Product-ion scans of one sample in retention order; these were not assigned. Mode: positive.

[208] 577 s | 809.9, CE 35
679.7 5, 696.9 13, 697.9 21, 714.9 4, 715.8 5, 716.9 26, 717.9 23, 774.9 3, 775.6 7, 792.8 100, 793.9 52, 794.8 44

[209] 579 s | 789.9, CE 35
476.8 15, 477.5 7, 498.6 7, 525.4 8, 563.1 7, 581.5 23, 601.0 5, 659.0 10, 667.9 12, 675.0 57, 676.0 22, 689.2 9, 693.9 10, 694.9 36, 695.9 81, 718.6 6, 753.8 9, 760.2 11, 771.9 100, 772.8 39, 773.7 7, 787.4 7

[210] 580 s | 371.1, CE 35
352.8 9, 355.1 100

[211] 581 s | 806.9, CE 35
453.1 7, 595.2 15, 598.9 44, 621.0 11, 642.4 22, 648.9 10, 675.0 35, 680.8 11, 690.8 7, 692.6 100, 693.3 20, 698.9 7, 711.1 12, 712.2 60, 712.8 62, 730.1 22, 730.9 19, 734.9 13, 770.8 15, 788.0 22, 788.8 84, 789.9 29

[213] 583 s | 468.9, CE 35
354.9 10, 375.0 27, 426.7 22, 427.7 5, 444.9 3, 450.2 21, 450.9 100, 451.8 4, 468.9 13

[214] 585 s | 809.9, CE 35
585.1 3, 616.7 5, 675.1 6, 697.1 32, 697.9 21, 700.9 6, 716.8 30, 717.7 28, 734.3 5, 736.1 4, 775.1 12, 791.1 4, 792.2 16, 792.9 100, 793.8 48, 794.8 46

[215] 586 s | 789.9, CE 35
257.0 7, 562.3 21, 601.0 17, 654.0 7, 675.1 67, 675.8 51, 682.7 12, 692.5 12, 693.8 30, 694.9 47, 695.9 48, 701.0 9, 701.6 6, 703.1 10, 704.2 7, 717.6 26, 745.4 9, 748.8 9, 753.6 17, 755.9 17, 771.8 100, 772.9 22

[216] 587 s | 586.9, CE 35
399.0 6, 471.2 3, 472.0 10, 473.1 9, 491.2 5, 492.3 14, 493.0 100, 510.9 11, 568.1 15, 568.9 22, 586.6 10

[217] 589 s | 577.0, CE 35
204.9 8, 221.1 41, 264.9 10, 266.5 13, 281.1 54, 355.1 43, 401.2 13, 415.0 35, 448.3 11, 461.5 11, 462.4 13, 463.1 34, 466.1 9, 482.1 13, 483.0 100, 489.1 12, 539.1 9, 549.1 8, 557.0 17, 558.9 100, 559.8 52, 576.7 10

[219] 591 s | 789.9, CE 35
539.9 8, 580.8 7, 592.1 6, 619.9 14, 623.3 7, 624.2 8, 654.0 3, 657.2 8, 675.8 44, 695.5 30, 696.1 3, 703.9 4, 718.0 6, 745.7 7, 753.8 11, 761.6 5, 769.4 6, 770.2 30, 771.8 100, 772.8 17

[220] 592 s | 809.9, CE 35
623.0 6, 695.7 6, 696.9 7, 716.3 13, 717.0 73, 733.7 6, 734.5 5, 774.8 4, 791.2 4, 792.1 74, 792.9 100, 809.8 11

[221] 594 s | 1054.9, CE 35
673.9 54, 749.0 33, 752.7 39, 772.4 16, 793.8 23, 840.9 17, 917.5 20, 922.7 21, 938.9 33, 940.1 57, 941.0 95, 960.0 15, 960.8 100, 978.6 10, 1012.8 15, 1037.6 99

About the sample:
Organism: Homo sapiens
Mass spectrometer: Thermo LTQ XL
Preparation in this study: Sweat pooled, frozen, lyophilized; SDS-PAGE in 2 gels (175 ug peptides or 2 ug protein), slices excised, in-gel digested, reversed-phase nanoLC-MS/MS (Easy-Spray PepMap) on LTQ XL.
Material: sweat
Fraction: gel slice A
Treatment: exercise on treadmill
Method: gel loaded with 2ug_Protein
Sample: chromatography: Reversed phase; Easy-Spray PepMap 50µm x 150µm, 100Å, 2µm
Project: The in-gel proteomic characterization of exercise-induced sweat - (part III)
